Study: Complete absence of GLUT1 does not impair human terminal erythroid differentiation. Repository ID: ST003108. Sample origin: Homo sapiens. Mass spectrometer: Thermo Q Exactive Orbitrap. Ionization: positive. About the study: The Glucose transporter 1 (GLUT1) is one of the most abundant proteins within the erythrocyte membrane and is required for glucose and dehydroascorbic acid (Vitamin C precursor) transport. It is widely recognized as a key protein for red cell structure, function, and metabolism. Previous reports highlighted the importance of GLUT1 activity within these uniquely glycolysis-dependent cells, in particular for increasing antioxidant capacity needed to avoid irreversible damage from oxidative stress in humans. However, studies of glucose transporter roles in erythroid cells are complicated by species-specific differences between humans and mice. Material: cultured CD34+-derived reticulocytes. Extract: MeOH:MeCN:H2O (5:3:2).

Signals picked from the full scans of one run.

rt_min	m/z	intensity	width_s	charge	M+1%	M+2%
1.73	322.1763	5.2e4	2	-	-	-
1.73	97.5150	4.9e4	16	-	-	-
1.73	138.0551	2.2e5	2	-	-	-
1.73	608.3853	2.1e5	1	-	-	-
1.73	159.0838	1.9e5	4	-	-	-
1.73	658.5657	1.3e5	2	-	-	-
1.73	296.1831	9.8e4	1	-	-	-
1.73	464.1820	9.3e4	2	-	-	-
1.73	584.3565	8.3e4	2	-	-	-
1.73	199.0753	7.0e4	69	-	-	-
1.73	258.0974	6.8e4	2	-	-	-
1.74	348.7225	2.4e5	1	-	-	-
1.74	340.2093	2.3e5	1	-	-	-
1.74	318.1961	2.1e5	1	-	-	-
1.74	688.6377	1.6e5	1	-	-	-
1.74	721.2405	1.6e5	1	-	-	-
1.74	357.2357	1.5e5	2	-	-	-
1.74	631.2945	1.3e5	1	-	-	-
1.74	198.0762	1.2e5	5	-	-	-
1.74	721.1917	1.1e5	3	-	-	-
1.74	721.2876	1.1e5	2	-	-	-
1.74	91.0397	1.1e5	3	-	-	-
1.74	652.4109	1.0e5	1	-	-	-
1.74	650.3958	8.5e4	1	-	-	-
1.74	335.2226	6.3e4	1	-	-	-
1.74	721.4780	5.9e4	2	-	-	-
1.74	73.5327	5.9e4	12	-	-	-
1.74	721.5736	5.0e4	3	-	-	-
1.74	672.5688	3.1e4	2	-	-	-
1.74	386.1364	2.9e4	3	-	-	-
1.75	370.7356	1.8e5	2	-	-	-
1.75	392.7486	1.7e5	1	-	-	-
1.75	379.2489	1.4e5	1	-	-	-
1.75	215.1255	1.3e5	2	-	-	-
1.75	436.2114	1.3e5	2	-	-	-
1.75	401.2621	1.2e5	2	2	42	-
1.75	721.0961	8.1e4	2	-	-	-
1.75	384.2355	7.5e4	2	-	-	-
1.75	757.2028	6.1e4	2	-	-	-
1.75	208.0596	4.8e4	3	-	-	-
1.75	189.1487	4.3e4	2	-	-	-
1.75	274.0924	3.0e4	2	-	-	-
1.75	434.1957	1.8e5	1	-	-	-
1.75	171.1381	1.1e5	3	-	-	-
1.75	170.1177	1.0e5	1	-	-	-
1.75	445.2883	9.2e4	1	-	-	-
1.75	462.1906	7.3e4	2	-	-	-
1.75	797.1595	6.9e4	2	-	-	-
1.75	110.5222	5.7e4	5	-	-	-
1.75	459.2566	4.4e4	2	-	-	-
1.75	239.1755	3.5e4	3	-	-	-
1.75	213.1095	3.1e4	3	-	-	-
1.75	77.0062	1.9e4	3	-	-	-
1.76	118.0323	8.5e4	4	-	-	-
1.76	377.1345	7.3e4	3	-	-	-
1.76	363.2379	7.2e4	3	-	-	-
1.76	378.1388	6.8e4	3	-	-	-
1.76	251.1254	4.1e4	2	-	-	-
1.77	213.1419	2.0e5	3	-	-	-
1.77	377.7461	1.6e5	1	-	-	-
1.77	385.2197	1.5e5	3	-	-	-
1.77	111.1173	1.0e5	2	-	-	-
1.77	171.0991	1.0e5	2	-	-	-
1.77	470.1315	6.8e4	2	-	-	-
1.77	182.1905	4.8e4	1	-	-	-
1.77	125.0600	2.9e4	11	-	-	-
1.77	291.1954	2.7e4	2	-	-	-
1.77	242.1024	2.4e4	3	-	-	-
1.77	202.1259	2.1e4	11	-	-	-
1.78	123.1172	2.2e5	2	-	-	-
1.78	90.5266	1.9e5	9	-	-	-
1.78	314.1288	1.4e5	1	-	-	-
1.78	194.0814	1.0e5	1	-	-	-
1.78	129.0913	1.0e5	4	-	-	-
1.78	111.0809	9.9e4	8	-	-	-
1.78	377.0455	9.4e4	2	-	-	-
1.78	154.0864	8.7e4	3	-	-	-
1.78	383.1213	8.1e4	3	-	-	-
1.78	474.6760	7.3e4	4	2	60	-
1.78	136.0758	6.1e4	2	-	-	-
1.78	345.2272	4.1e4	2	-	-	-
1.78	157.0864	4.0e4	2	-	-	-
1.78	169.0861	3.8e4	9	-	-	-
1.78	116.1074	3.7e4	9	-	-	-
1.78	227.1278	3.6e4	7	-	-	-
1.78	209.0784	3.6e4	2	-	-	-
1.78	255.1567	2.1e4	5	-	-	-
1.78	91.0550	2.0e4	3	-	-	-
1.78	210.0763	1.8e4	2	-	-	-
1.78	124.0760	1.7e5	2	-	-	-
1.78	257.1679	6.1e4	3	-	-	-
1.78	183.1020	5.8e4	4	-	-	-
1.78	302.1024	4.8e4	3	-	-	-
1.78	255.1203	4.3e4	2	-	-	-
1.78	94.5462	2.7e4	5	-	-	-
1.78	239.1252	2.1e4	2	-	-	-
1.78	378.6405	1.9e4	2	-	-	-
1.78	94.5474	1.7e4	3	-	-	-
1.78	102.5361	1.5e4	4	-	-	-
1.79	352.2484	1.6e5	2	-	-	-
1.79	469.1237	1.5e5	3	2	54	-
1.79	449.2771	5.3e4	2	2	51	-
1.80	194.1151	1.1e5	2	-	-	-
1.80	172.1333	1.1e5	2	-	-	-
1.80	268.1708	8.8e4	2	-	-	-
1.80	160.0428	8.3e4	2	-	-	-
1.80	110.5222	8.1e4	2	-	-	-
1.80	155.1067	8.0e4	9	-	-	-
1.80	196.0606	5.8e4	2	-	-	-
1.80	112.5200	5.7e4	2	-	-	-
1.80	584.2638	5.1e4	3	-	-	-
1.80	238.0712	2.8e4	2	-	-	-
1.80	151.0756	2.7e4	3	-	-	-
1.80	199.9879	2.6e4	19	-	-	-
1.80	122.5474	2.3e4	3	-	-	-
1.80	185.1537	2.2e4	5	-	-	-
1.80	96.5154	1.9e4	5	-	-	-
1.81	102.0344	1.7e5	5	-	-	-
1.81	113.0602	6.5e4	3	-	-	-
1.81	123.0443	6.0e4	2	-	-	-
1.81	174.9535	4.1e4	11	-	-	-
1.81	209.1147	3.7e4	6	-	-	-
1.81	119.0140	2.9e4	10	-	-	-
1.81	108.5180	2.8e4	10	-	-	-
1.81	95.0445	2.5e4	10	-	-	-
1.81	91.0580	2.3e4	8	-	-	-
1.81	223.1805	2.2e4	4	-	-	-
1.81	217.9568	2.0e4	3	-	-	-
1.81	79.0221	1.8e4	5	-	-	-
1.81	99.0447	1.7e4	4	-	-	-
1.81	187.1151	1.7e4	3	-	-	-
1.81	273.1671	2.6e5	2	1	15	-
1.81	94.0458	1.9e5	6	-	-	-
1.81	251.1853	1.5e5	2	-	-	-
1.81	81.5214	1.3e5	10	-	-	-
1.81	98.0142	1.0e5	9	-	-	-
1.81	228.1384	9.2e4	2	-	-	-
1.81	441.2795	8.5e4	2	2	62	-
1.81	171.1019	7.4e4	3	-	-	-
1.81	211.0940	4.1e4	1	-	-	-
1.81	165.9831	3.4e4	8	-	-	-
1.81	267.1203	2.8e4	4	-	-	-
1.81	110.0091	2.5e4	5	-	-	-
1.81	122.0604	2.4e4	3	-	-	-
1.81	167.0129	2.3e4	5	-	-	-
1.81	83.5367	2.3e4	5	-	-	-
1.81	135.0807	2.2e4	10	-	-	-
1.81	255.0585	2.1e4	5	-	-	-
1.81	217.1799	1.9e4	3	-	-	-
1.81	295.1515	1.8e4	2	-	-	-
1.81	109.5158	1.7e4	3	-	-	-
1.81	169.9774	1.7e4	4	-	-	-
1.82	81.0707	2.2e5	2	-	-	-
1.82	301.1182	1.2e5	3	-	-	-
1.82	95.0862	1.1e5	4	-	-	-
1.82	112.9672	1.0e5	9	-	-	-
1.82	172.0789	1.0e5	1	-	-	-
1.82	356.3633	1.0e5	2	-	-	-
1.82	391.1498	1.0e5	1	-	-	-
1.82	80.0503	9.0e4	14	-	-	-
1.82	125.0963	8.6e4	6	-	-	-
1.82	101.5093	5.9e4	9	-	-	-
1.82	441.2461	5.8e4	3	-	-	-
1.82	123.0407	5.2e4	8	-	-	-
1.82	333.1442	4.7e4	3	-	-	-
1.82	99.0143	4.6e4	7	-	-	-
1.82	146.1652	4.0e4	2	-	-	-
1.82	135.9257	3.2e4	8	-	-	-
1.82	314.2687	3.1e4	2	-	-	-
1.82	100.0117	2.9e4	17	-	-	-
1.82	82.0659	2.8e4	6	-	-	-
1.82	139.0754	2.7e4	10	-	-	-
1.82	223.0938	2.5e4	9	-	-	-
1.82	93.0705	2.4e4	12	-	-	-
1.82	303.0583	2.1e4	3	-	-	-
1.82	173.0784	1.9e4	3	-	-	-
1.82	116.9624	1.8e4	8	-	-	-
1.82	185.9889	1.7e4	6	-	-	-
1.82	463.1305	1.7e4	7	-	-	-
1.82	130.9332	1.5e4	2	-	-	-
1.83	198.1489	2.5e5	2	-	-	-
1.83	188.2009	1.8e5	1	-	-	-
1.83	238.1413	1.5e5	2	-	-	-
1.83	172.9564	1.4e5	11	-	-	-
1.83	112.5199	1.0e5	2	-	-	-
1.83	222.0761	9.4e4	2	-	-	-
1.83	269.1358	7.9e4	2	-	-	-
1.83	229.1431	6.7e4	2	-	-	-
1.83	216.1595	6.6e4	2	-	-	-
1.83	135.1170	6.0e4	5	-	-	-
1.83	261.0879	4.5e4	14	-	-	-
1.83	170.1540	4.0e4	2	-	-	-
1.83	152.9949	2.9e4	8	-	-	-
1.83	355.1253	2.5e4	3	-	-	-
1.83	230.1399	2.5e4	11	-	-	-
1.83	137.9228	1.8e4	7	-	-	-
1.83	225.0428	1.2e5	2	-	-	-
1.83	110.5222	1.1e5	6	-	-	-
1.83	394.2350	7.3e4	1	-	-	-
1.83	153.9934	5.7e4	9	-	-	-
